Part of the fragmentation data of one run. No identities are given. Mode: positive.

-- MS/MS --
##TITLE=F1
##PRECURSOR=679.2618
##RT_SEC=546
ProductMz & Int. \\
677.4579 & 6 \\
663.6483 & 3 \\
646.6409 & 4 \\
645.6384 & 19 \\
382.3938 & 4 \\
381.3915 & 20 \\
367.1428 & 3 \\
366.1454 & 20 \\
365.1409 & 100 \\
364.3616 & 5 \\
338.1126 & 11 \\
337.1094 & 51 \\
100.1132 & 3 \\

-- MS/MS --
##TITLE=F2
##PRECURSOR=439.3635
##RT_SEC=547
ProductMz & Int. \\
439.3634 & 100 \\
301.2184 & 4 \\
287.2386 & 6 \\
191.1367 & 5 \\
187.1502 & 4 \\
177.1296 & 5 \\
175.1471 & 4 \\
149.1328 & 5 \\
147.1181 & 6 \\
137.1338 & 5 \\
135.1182 & 6 \\

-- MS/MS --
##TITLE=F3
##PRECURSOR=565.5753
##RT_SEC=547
ProductMz & Int. \\
565.5809 & 6 \\
563.3864 & 5 \\
328.3418 & 4 \\
327.3420 & 26 \\
311.3185 & 14 \\
310.3142 & 100 \\
309.3301 & 12 \\
300.3170 & 5 \\
299.3103 & 29 \\
283.2840 & 14 \\
282.2830 & 79 \\
281.2971 & 18 \\

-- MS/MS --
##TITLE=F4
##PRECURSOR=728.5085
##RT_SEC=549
ProductMz & Int. \\
728.5060 & 100 \\
726.8481 & 4 \\
726.5105 & 9 \\
726.1757 & 18 \\
725.8411 & 19 \\
725.5067 & 18 \\
724.9792 & 2 \\
679.4768 & 1 \\
621.4304 & 2 \\
563.3849 & 2 \\
337.1100 & 1 \\
186.1260 & 2 \\
175.1307 & 2 \\
157.1033 & 1 \\
117.0933 & 1 \\

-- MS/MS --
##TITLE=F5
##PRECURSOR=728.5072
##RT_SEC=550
ProductMz & Int. \\
728.5078 & 100 \\
726.8391 & 3 \\
726.5117 & 5 \\
726.1725 & 13 \\
725.8401 & 16 \\
725.6048 & 1 \\
725.5084 & 11 \\
724.9749 & 2 \\
679.4817 & 1 \\
621.4252 & 1 \\
619.4115 & 1 \\
563.3981 & 1 \\
563.3540 & 1 \\
505.3422 & 2 \\
447.3033 & 2 \\
389.2562 & 1 \\
233.1816 & 1 \\
175.1342 & 1 \\
157.1103 & 1 \\
117.0920 & 2 \\

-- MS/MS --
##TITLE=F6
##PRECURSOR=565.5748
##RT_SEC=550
ProductMz & Int. \\
565.5755 & 11 \\
328.3439 & 6 \\
327.3427 & 23 \\
311.3200 & 16 \\
310.3153 & 80 \\
309.3305 & 7 \\
300.3123 & 5 \\
299.3115 & 22 \\
283.2899 & 16 \\
282.2844 & 100 \\
281.2984 & 10 \\

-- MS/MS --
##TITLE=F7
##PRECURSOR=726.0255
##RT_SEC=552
ProductMz & Int. \\
724.4671 & 63 \\
724.4133 & 54 \\
723.6062 & 48 \\
723.4062 & 100 \\
668.3461 & 29 \\
640.4355 & 33 \\
621.4300 & 68 \\
564.3961 & 31 \\
563.3789 & 68 \\
506.3404 & 35 \\
505.3429 & 55 \\
447.2952 & 95 \\
389.2557 & 42 \\
337.1082 & 33 \\
215.1465 & 29 \\
186.1252 & 58 \\
175.1337 & 31 \\
117.0927 & 96 \\

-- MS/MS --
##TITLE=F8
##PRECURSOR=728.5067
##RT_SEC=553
ProductMz & Int. \\
728.5069 & 100 \\
726.8414 & 1 \\
726.5045 & 4 \\
726.4260 & 1 \\
726.1711 & 5 \\
725.8386 & 8 \\
725.5040 & 7 \\
725.4066 & 1 \\
680.4820 & 1 \\
679.4719 & 1 \\
621.4284 & 1 \\
564.3929 & 1 \\
563.3839 & 1 \\
505.3384 & 1 \\
505.3018 & 1 \\
447.2987 & 1 \\
389.2581 & 1 \\
337.1079 & 3 \\
331.2130 & 1 \\
233.1770 & 1 \\
186.1295 & 1 \\
175.1358 & 1 \\
157.1036 & 1 \\
117.0951 & 2 \\

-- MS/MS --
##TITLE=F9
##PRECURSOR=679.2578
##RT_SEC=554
ProductMz & Int. \\
677.4001 & 4 \\
645.6401 & 4 \\
381.3884 & 4 \\
367.1461 & 4 \\
366.1435 & 20 \\
365.1413 & 100 \\
338.1145 & 11 \\
337.1096 & 52 \\

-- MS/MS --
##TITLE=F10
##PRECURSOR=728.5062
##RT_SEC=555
ProductMz & Int. \\
728.5071 & 100 \\
726.8502 & 2 \\
726.5081 & 4 \\
726.1741 & 7 \\
725.8381 & 14 \\
725.5048 & 11 \\
725.4009 & 1 \\
679.4763 & 1 \\
563.3871 & 1 \\
447.2942 & 2 \\
389.2585 & 1 \\
338.1088 & 1 \\
337.1101 & 6 \\
331.2000 & 1 \\
175.1350 & 1 \\
157.1030 & 1 \\
117.0933 & 1 \\
115.0774 & 1 \\

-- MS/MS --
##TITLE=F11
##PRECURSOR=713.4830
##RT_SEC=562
ProductMz & Int. \\
713.4788 & 100 \\
711.4398 & 14 \\
691.4781 & 5 \\
690.4666 & 6 \\
679.4706 & 7 \\
621.4169 & 9 \\
563.3749 & 6 \\
561.3655 & 5 \\
505.3409 & 9 \\
496.3278 & 4 \\
467.3106 & 4 \\
447.3044 & 4 \\
389.2509 & 9 \\
371.2506 & 5 \\
337.1115 & 9 \\
233.1842 & 5 \\
175.1375 & 13 \\
166.1279 & 5 \\
157.1231 & 6 \\
137.1089 & 5 \\
117.0918 & 8 \\
115.0775 & 11 \\
108.0857 & 8 \\
87.0441 & 9 \\

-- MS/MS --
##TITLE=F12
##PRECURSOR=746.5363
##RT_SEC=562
ProductMz & Int. \\
744.8583 & 15 \\
738.5101 & 11 \\
737.5082 & 26 \\
680.4802 & 16 \\
679.4739 & 46 \\
622.4347 & 16 \\
621.4268 & 53 \\
564.3830 & 19 \\
563.3835 & 70 \\
506.3395 & 15 \\
505.3430 & 71 \\
503.3262 & 14 \\
448.3015 & 24 \\
447.3005 & 84 \\
390.2560 & 15 \\
389.2556 & 82 \\
387.2391 & 17 \\
371.2437 & 15 \\
331.2152 & 27 \\
313.2028 & 22 \\
233.1770 & 34 \\
186.1250 & 35 \\
175.1358 & 45 \\
157.1075 & 22 \\
117.0926 & 100 \\
115.0780 & 21 \\
99.0818 & 23 \\
81.0322 & 11 \\

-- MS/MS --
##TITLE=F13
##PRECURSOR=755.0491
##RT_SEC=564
ProductMz & Int. \\
738.5258 & 22 \\
737.5029 & 45 \\
679.4666 & 38 \\
621.4197 & 27 \\
506.3403 & 25 \\
505.3351 & 63 \\
447.2989 & 100 \\
389.2513 & 53 \\
337.1051 & 38 \\
186.1238 & 44 \\
175.1370 & 42 \\
157.1216 & 23 \\
117.0928 & 61 \\

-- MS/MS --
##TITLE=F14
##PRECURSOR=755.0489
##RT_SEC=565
ProductMz & Int. \\
751.5238 & 43 \\
737.5141 & 39 \\
679.4601 & 52 \\
670.4472 & 31 \\
621.4283 & 61 \\
563.3880 & 73 \\
505.3371 & 62 \\
447.3000 & 100 \\
445.2748 & 31 \\
338.1143 & 38 \\
331.2111 & 43 \\
313.2062 & 44 \\
233.1754 & 43 \\
186.1249 & 70 \\
175.1354 & 58 \\
157.1040 & 46 \\
117.0931 & 72 \\
115.0748 & 48 \\

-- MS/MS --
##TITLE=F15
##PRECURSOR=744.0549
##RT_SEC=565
ProductMz & Int. \\
738.5118 & 14 \\
737.5179 & 32 \\
680.4704 & 16 \\
679.4705 & 38 \\
622.4272 & 13 \\
621.4265 & 63 \\
564.3864 & 19 \\
563.3842 & 67 \\
561.3673 & 16 \\
506.3392 & 18 \\
505.3394 & 52 \\
503.3247 & 19 \\
448.3010 & 23 \\
447.2985 & 100 \\
445.2796 & 16 \\
390.2613 & 14 \\
389.2564 & 74 \\
387.2374 & 17 \\
371.2443 & 22 \\
331.2115 & 36 \\
313.2020 & 23 \\
233.1807 & 27 \\
186.1278 & 22 \\
175.1357 & 47 \\
157.1216 & 25 \\
117.0926 & 54 \\
115.0767 & 34 \\
99.0814 & 25 \\

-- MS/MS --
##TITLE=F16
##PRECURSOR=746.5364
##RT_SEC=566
ProductMz & Int. \\
744.8522 & 33 \\
738.5137 & 20 \\
737.5085 & 38 \\
680.4756 & 19 \\
679.4660 & 49 \\
622.4258 & 23 \\
621.4263 & 71 \\
564.3845 & 28 \\
563.3823 & 75 \\
561.3700 & 22 \\
506.3442 & 25 \\
505.3396 & 93 \\
503.3229 & 34 \\
447.2971 & 100 \\
445.2874 & 19 \\
389.2544 & 78 \\
387.2425 & 21 \\
371.2400 & 27 \\
331.2151 & 36 \\
313.2061 & 32 \\
233.1786 & 36 \\
186.1257 & 25 \\
175.1346 & 65 \\
157.1254 & 33 \\
157.1061 & 28 \\
117.0922 & 94 \\
115.0764 & 39 \\
99.0815 & 21 \\

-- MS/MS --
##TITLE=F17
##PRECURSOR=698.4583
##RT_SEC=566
ProductMz & Int. \\
698.4575 & 100 \\
675.9589 & 10 \\
675.4547 & 5 \\
401.3681 & 8 \\
384.3290 & 8 \\
337.1117 & 8 \\

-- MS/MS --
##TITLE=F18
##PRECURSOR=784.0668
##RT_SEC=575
ProductMz & Int. \\
738.5203 & 37 \\
737.5064 & 52 \\
726.1772 & 54 \\
725.8531 & 53 \\
680.4777 & 37 \\
679.4708 & 52 \\
621.4246 & 79 \\
564.3878 & 44 \\
563.3669 & 36 \\
505.3475 & 67 \\
448.2933 & 40 \\
447.2975 & 100 \\
389.2624 & 81 \\
337.1047 & 75 \\
291.2220 & 32 \\
233.1754 & 55 \\
215.1425 & 33 \\
206.1431 & 39 \\
175.1371 & 49 \\
157.1246 & 48 \\
117.0908 & 58 \\
115.0755 & 35 \\

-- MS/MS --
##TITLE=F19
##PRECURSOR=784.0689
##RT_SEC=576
ProductMz & Int. \\
737.5072 & 49 \\
680.4695 & 54 \\
679.4654 & 72 \\
621.4254 & 64 \\
563.3868 & 97 \\
505.3403 & 84 \\
448.3050 & 30 \\
447.3015 & 100 \\
389.2586 & 87 \\
387.2362 & 29 \\
337.1074 & 35 \\
331.2060 & 34 \\
313.1994 & 39 \\
244.1674 & 33 \\
233.1717 & 38 \\
186.1268 & 44 \\
175.1367 & 70 \\
157.1232 & 45 \\
157.1070 & 40 \\

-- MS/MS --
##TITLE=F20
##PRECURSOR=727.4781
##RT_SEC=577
ProductMz & Int. \\
727.4818 & 100 \\
725.8383 & 38 \\
725.5063 & 25 \\
704.9842 & 5 \\
563.3839 & 5 \\
447.2976 & 7 \\
117.0916 & 4 \\

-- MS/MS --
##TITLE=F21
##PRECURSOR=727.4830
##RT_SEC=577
ProductMz & Int. \\
727.4771 & 100 \\
725.8384 & 30 \\
725.5032 & 30 \\
705.0037 & 5 \\
704.4783 & 11 \\
679.4636 & 5 \\
117.0929 & 14 \\
115.0800 & 5 \\

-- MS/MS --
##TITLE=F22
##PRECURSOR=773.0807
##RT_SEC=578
ProductMz & Int. \\
771.5271 & 21 \\
737.5090 & 36 \\
680.4756 & 20 \\
679.4657 & 38 \\
622.4270 & 14 \\
621.4240 & 58 \\
619.4131 & 18 \\
564.3862 & 19 \\
563.3829 & 54 \\
561.3561 & 16 \\
506.3433 & 15 \\
505.3407 & 71 \\
503.3263 & 21 \\
447.2980 & 100 \\
445.2827 & 24 \\
390.2600 & 16 \\
389.2542 & 62 \\
371.2422 & 21 \\
331.2141 & 25 \\
313.2056 & 24 \\
233.1784 & 31 \\
215.1452 & 16 \\
186.1265 & 38 \\
175.1352 & 50 \\
157.1227 & 31 \\
157.1062 & 34 \\
117.0918 & 67 \\
115.0763 & 40 \\

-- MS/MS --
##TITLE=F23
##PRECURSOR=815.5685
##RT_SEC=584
ProductMz & Int. \\
815.5685 & 100 \\
795.5632 & 2 \\
563.3764 & 2 \\
505.3379 & 2 \\
337.1110 & 4 \\
117.0924 & 1 \\

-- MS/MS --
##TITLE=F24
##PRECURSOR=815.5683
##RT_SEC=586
ProductMz & Int. \\
815.5684 & 100 \\
795.5518 & 1 \\
679.4690 & 1 \\
621.4273 & 2 \\
563.3741 & 1 \\
505.3449 & 1 \\
447.2961 & 2 \\
389.2579 & 2 \\
337.1085 & 1 \\
186.1263 & 2 \\
175.1361 & 1 \\
157.1022 & 1 \\
117.0890 & 1 \\

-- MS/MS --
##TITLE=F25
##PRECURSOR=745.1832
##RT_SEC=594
ProductMz & Int. \\
745.1841 & 100 \\
664.0465 & 5 \\
563.3834 & 5 \\
525.3603 & 5 \\
496.3363 & 8 \\
467.3129 & 5 \\
389.2556 & 5 \\

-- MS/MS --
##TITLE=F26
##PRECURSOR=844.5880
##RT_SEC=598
ProductMz & Int. \\
844.5902 & 100 \\
679.4654 & 3 \\
621.4354 & 2 \\
447.2985 & 2 \\
337.1077 & 4 \\
206.1459 & 2 \\
186.1240 & 3 \\
117.0919 & 2 \\

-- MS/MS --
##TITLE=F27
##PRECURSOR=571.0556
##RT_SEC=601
ProductMz & Int. \\
571.0579 & 100 \\
249.0671 & 3 \\
232.1190 & 3 \\
204.0889 & 5 \\
155.0822 & 3 \\

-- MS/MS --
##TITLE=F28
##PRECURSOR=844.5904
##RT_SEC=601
ProductMz & Int. \\
844.5892 & 100 \\
795.5356 & 2 \\
679.4701 & 2 \\
563.3794 & 2 \\
506.3391 & 2 \\
505.3412 & 2 \\
447.2943 & 2 \\
337.1073 & 3 \\
190.8967 & 2 \\
186.1289 & 1 \\
175.1370 & 2 \\

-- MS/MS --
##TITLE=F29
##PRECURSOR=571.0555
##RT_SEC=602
ProductMz & Int. \\
571.0579 & 100 \\
423.1836 & 5 \\
249.0700 & 7 \\
204.0959 & 5 \\
203.0933 & 7 \\
174.0733 & 5 \\

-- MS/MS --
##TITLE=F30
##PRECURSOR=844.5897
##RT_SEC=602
ProductMz & Int. \\
844.5877 & 100 \\
795.5560 & 2 \\
505.3377 & 2 \\
338.1139 & 2 \\
186.1202 & 2 \\

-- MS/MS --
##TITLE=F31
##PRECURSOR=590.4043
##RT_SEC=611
ProductMz & Int. \\
590.4052 & 100 \\
505.3368 & 2 \\
351.2299 & 2 \\

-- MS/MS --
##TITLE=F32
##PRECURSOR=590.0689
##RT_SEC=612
ProductMz & Int. \\
590.0701 & 100 \\
505.3337 & 3 \\
447.2932 & 3 \\
329.1879 & 2 \\
307.1107 & 2 \\
249.0670 & 3 \\
203.0947 & 4 \\
174.0716 & 3 \\

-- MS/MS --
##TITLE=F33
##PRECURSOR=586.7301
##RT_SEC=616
ProductMz & Int. \\
563.3720 & 44 \\
558.0233 & 100 \\
505.3422 & 62 \\
447.3012 & 51 \\
409.7699 & 38 \\
409.2808 & 45 \\
389.2543 & 51 \\
380.2439 & 57 \\
351.2271 & 38 \\
262.1336 & 53 \\
249.0686 & 60 \\
232.1134 & 40 \\
204.0923 & 88 \\
203.0938 & 64 \\
175.1337 & 74 \\
175.0705 & 60 \\
174.0740 & 73 \\
117.0937 & 39 \\
99.0807 & 39 \\

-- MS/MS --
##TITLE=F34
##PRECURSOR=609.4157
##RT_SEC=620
ProductMz & Int. \\
609.4182 & 100 \\
203.0956 & 8 \\

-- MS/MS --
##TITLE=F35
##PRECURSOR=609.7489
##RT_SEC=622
ProductMz & Int. \\
609.7502 & 100 \\
389.2527 & 3 \\

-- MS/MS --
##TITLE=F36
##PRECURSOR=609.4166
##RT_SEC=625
ProductMz & Int. \\
609.4166 & 100 \\
565.3795 & 1 \\
563.3771 & 2 \\
505.3407 & 2 \\
447.2949 & 2 \\
409.2640 & 1 \\
389.2567 & 1 \\
313.2054 & 1 \\
261.1396 & 2 \\
249.0625 & 1 \\
232.1172 & 2 \\
203.0969 & 1 \\
175.1318 & 1 \\
175.0730 & 1 \\
174.0711 & 2 \\
155.0783 & 2 \\
117.0908 & 1 \\
87.0441 & 2 \\

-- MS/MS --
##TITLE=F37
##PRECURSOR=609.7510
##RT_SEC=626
ProductMz & Int. \\
609.7502 & 100 \\
563.3766 & 2 \\
505.3264 & 1 \\
467.3177 & 1 \\
447.2932 & 1 \\
438.7992 & 1 \\
438.2894 & 1 \\
389.2496 & 1 \\
380.7542 & 1 \\
380.2517 & 2 \\
290.1653 & 1 \\
232.1125 & 1 \\
209.0359 & 2 \\
204.0903 & 1 \\
203.0928 & 2 \\
174.0727 & 2 \\
155.0790 & 2 \\
142.0634 & 1 \\

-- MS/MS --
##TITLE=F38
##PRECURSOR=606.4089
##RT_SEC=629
ProductMz & Int. \\
447.2951 & 78 \\
438.2863 & 70 \\
390.2541 & 36 \\
389.2553 & 67 \\
380.2491 & 46 \\
322.2060 & 35 \\
261.1367 & 57 \\
232.1120 & 65 \\
204.0933 & 56 \\
203.0959 & 100 \\
175.0670 & 34 \\
174.0743 & 75 \\
156.0816 & 37 \\
155.0815 & 34 \\
117.0873 & 50 \\

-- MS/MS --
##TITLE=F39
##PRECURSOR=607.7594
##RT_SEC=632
ProductMz & Int. \\
505.3422 & 100 \\
467.3152 & 49 \\
365.1485 & 67 \\
232.1213 & 73 \\
203.0924 & 74 \\

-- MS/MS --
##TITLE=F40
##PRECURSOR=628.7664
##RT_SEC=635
ProductMz & Int. \\
628.7636 & 100 \\
563.3868 & 2 \\
505.3348 & 2 \\
447.2983 & 2 \\
389.2536 & 3 \\
286.8871 & 2 \\
268.8774 & 2 \\
249.0658 & 2 \\
232.1182 & 2 \\
203.0956 & 2 \\
175.0721 & 2 \\
174.0739 & 3 \\
155.0821 & 2 \\

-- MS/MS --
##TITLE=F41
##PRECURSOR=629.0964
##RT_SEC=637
ProductMz & Int. \\
629.0975 & 100 \\
621.4278 & 3 \\
564.3770 & 1 \\
563.3833 & 3 \\
525.3527 & 2 \\
505.3420 & 2 \\
467.3084 & 3 \\
448.2982 & 1 \\
447.2946 & 2 \\
409.2721 & 2 \\
286.8854 & 2 \\
232.1149 & 1 \\
204.0939 & 1 \\
186.1253 & 2 \\
175.1370 & 1 \\
117.0894 & 2 \\
99.0794 & 1 \\

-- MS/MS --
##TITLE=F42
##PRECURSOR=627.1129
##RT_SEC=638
ProductMz & Int. \\
625.0392 & 12 \\
624.3916 & 4 \\
624.0371 & 100 \\
623.0351 & 8 \\
621.4186 & 7 \\
612.4174 & 3 \\
563.3958 & 5 \\
542.0139 & 7 \\
541.0129 & 5 \\
525.3520 & 4 \\
505.3344 & 5 \\
479.9926 & 5 \\
477.9995 & 6 \\
467.8101 & 4 \\
447.3006 & 8 \\
438.2898 & 8 \\
409.2770 & 8 \\
395.9719 & 4 \\
389.2538 & 6 \\
351.2301 & 5 \\
331.2140 & 4 \\
262.1354 & 4 \\
249.0651 & 3 \\
203.0934 & 4 \\
175.1343 & 4 \\
175.0705 & 4 \\
174.0736 & 11 \\
117.0920 & 3 \\

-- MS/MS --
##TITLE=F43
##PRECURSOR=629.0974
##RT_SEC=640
ProductMz & Int. \\
629.0988 & 100 \\
626.0519 & 1 \\
622.4385 & 1 \\
621.4263 & 2 \\
563.3845 & 2 \\
525.3563 & 1 \\
506.3597 & 1 \\
505.3377 & 2 \\
496.8379 & 1 \\
467.3101 & 2 \\
447.2907 & 2 \\
438.2905 & 2 \\
409.7686 & 1 \\
409.2725 & 2 \\
389.2547 & 2 \\
380.2456 & 1 \\
371.2411 & 1 \\
342.2216 & 1 \\
307.1060 & 1 \\
286.8882 & 1 \\
262.1340 & 1 \\
261.1374 & 1 \\
232.1165 & 1 \\
203.0966 & 2 \\
174.0729 & 2 \\
155.0780 & 1 \\
117.0922 & 1 \\
115.0778 & 1 \\

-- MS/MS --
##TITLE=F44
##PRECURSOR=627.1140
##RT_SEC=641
ProductMz & Int. \\
625.0385 & 16 \\
624.3803 & 9 \\
624.0403 & 100 \\
623.0381 & 7 \\
622.4402 & 4 \\
621.4200 & 8 \\
563.3782 & 8 \\
560.0280 & 5 \\
542.0067 & 13 \\
505.3377 & 5 \\
496.3395 & 4 \\
478.0009 & 5 \\
467.8222 & 6 \\
467.3187 & 5 \\
447.3007 & 10 \\
438.2904 & 5 \\
409.2727 & 6 \\
389.2592 & 6 \\
380.2467 & 6 \\
322.2043 & 4 \\
249.0717 & 5 \\
232.1174 & 9 \\
204.0923 & 6 \\
203.0956 & 10 \\
175.0741 & 4 \\
174.0746 & 9 \\
155.0785 & 5 \\
117.0915 & 8 \\

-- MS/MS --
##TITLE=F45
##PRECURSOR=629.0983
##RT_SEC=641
ProductMz & Int. \\
629.0978 & 100 \\
621.4182 & 2 \\
563.3788 & 3 \\
506.3568 & 1 \\
505.3331 & 2 \\
496.3365 & 2 \\
467.3116 & 2 \\
447.2945 & 2 \\
438.2916 & 2 \\
423.1946 & 1 \\
409.2707 & 2 \\
390.2563 & 1 \\
389.2521 & 2 \\
380.7450 & 1 \\
380.2443 & 2 \\
365.1490 & 1 \\
313.2016 & 1 \\
307.1024 & 1 \\
286.8847 & 1 \\
233.1761 & 1 \\
233.1164 & 1 \\
232.1162 & 1 \\
175.1350 & 1 \\
175.0686 & 1 \\
174.0768 & 1 \\
156.0783 & 1 \\
117.0916 & 2 \\
99.0830 & 1 \\

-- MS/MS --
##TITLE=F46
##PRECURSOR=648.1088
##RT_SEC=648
ProductMz & Int. \\
648.1103 & 100 \\
525.3503 & 2 \\
505.3489 & 3 \\
496.3339 & 3 \\
467.3181 & 3 \\
447.2895 & 5 \\
389.2563 & 3 \\
338.1072 & 3 \\
337.1060 & 35 \\
232.1148 & 2 \\
203.0918 & 3 \\
117.0909 & 4 \\

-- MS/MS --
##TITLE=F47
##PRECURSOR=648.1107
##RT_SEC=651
ProductMz & Int. \\
648.1100 & 100 \\
621.4301 & 2 \\
563.3903 & 2 \\
525.8597 & 1 \\
525.3525 & 1 \\
505.3416 & 3 \\
496.3314 & 2 \\
467.3146 & 3 \\
447.3026 & 3 \\
438.7937 & 1 \\
438.2983 & 2 \\
409.7701 & 1 \\
409.2682 & 2 \\
389.2507 & 3 \\
380.2487 & 2 \\
338.1095 & 2 \\
337.1066 & 14 \\
331.2075 & 2 \\
313.2031 & 2 \\
233.1116 & 2 \\
232.1160 & 1 \\
204.0941 & 1 \\
203.0935 & 1 \\
175.1339 & 1 \\
174.0738 & 1 \\
157.1243 & 1 \\
155.0827 & 1 \\
117.0948 & 2 \\

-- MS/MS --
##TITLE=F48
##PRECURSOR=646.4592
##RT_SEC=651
ProductMz & Int. \\
621.4257 & 28 \\
612.4156 & 20 \\
583.3954 & 21 \\
563.3789 & 60 \\
554.3634 & 27 \\
505.3391 & 70 \\
496.8269 & 25 \\
496.3381 & 32 \\
467.8171 & 20 \\
467.3083 & 42 \\
448.2942 & 30 \\
447.2947 & 64 \\
438.2870 & 43 \\
409.2691 & 28 \\
389.2581 & 36 \\
380.7530 & 25 \\
380.2462 & 27 \\
351.2239 & 29 \\
337.1094 & 100 \\
313.2000 & 22 \\
290.1618 & 28 \\
233.1754 & 29 \\
232.1120 & 43 \\
203.0984 & 29 \\
175.1371 & 29 \\
174.0755 & 27 \\
117.0919 & 22 \\
115.0760 & 35 \\

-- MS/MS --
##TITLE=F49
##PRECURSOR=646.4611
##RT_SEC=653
ProductMz & Int. \\
622.4254 & 28 \\
621.4219 & 71 \\
597.3230 & 18 \\
563.3831 & 35 \\
525.8499 & 26 \\
525.3561 & 30 \\
505.3380 & 58 \\
496.8364 & 20 \\
467.8218 & 28 \\
467.3127 & 60 \\
448.2951 & 39 \\
447.2971 & 64 \\
438.7891 & 23 \\
438.2891 & 55 \\
429.2859 & 25 \\
409.7606 & 18 \\
409.2679 & 45 \\
389.2541 & 57 \\
380.2497 & 43 \\
371.2385 & 34 \\
351.2265 & 19 \\
337.1071 & 100 \\
331.2065 & 24 \\
313.1997 & 22 \\
232.1165 & 32 \\
203.0943 & 22 \\
175.1340 & 19 \\
117.0905 & 30 \\

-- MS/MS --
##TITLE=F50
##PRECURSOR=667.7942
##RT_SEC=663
ProductMz & Int. \\
667.7921 & 100 \\
621.4208 & 3 \\
563.3811 & 3 \\
496.3166 & 4 \\
467.3078 & 4 \\
447.2887 & 4 \\
438.7912 & 3 \\
409.2628 & 4 \\
379.7487 & 3 \\
186.1250 & 4 \\
174.0725 & 3 \\

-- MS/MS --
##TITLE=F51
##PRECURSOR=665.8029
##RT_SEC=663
ProductMz & Int. \\
663.4731 & 86 \\
621.4215 & 41 \\
564.3823 & 44 \\
563.3846 & 100 \\
496.8271 & 49 \\
467.3104 & 47 \\
466.2974 & 44 \\
447.3015 & 91 \\
438.7885 & 52 \\
438.2898 & 54 \\
409.2697 & 60 \\
389.2511 & 57 \\
351.2280 & 56 \\
232.1164 & 63 \\
117.0936 & 45 \\

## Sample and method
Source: Homo sapiens
Mass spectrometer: maXis
Preparation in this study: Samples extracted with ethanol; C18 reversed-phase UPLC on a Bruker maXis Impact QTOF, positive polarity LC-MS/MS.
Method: C18 RP-UPLC maXis Impact positive mode
Clinical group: healthy late preterm infant
Material: skin swab
Tags: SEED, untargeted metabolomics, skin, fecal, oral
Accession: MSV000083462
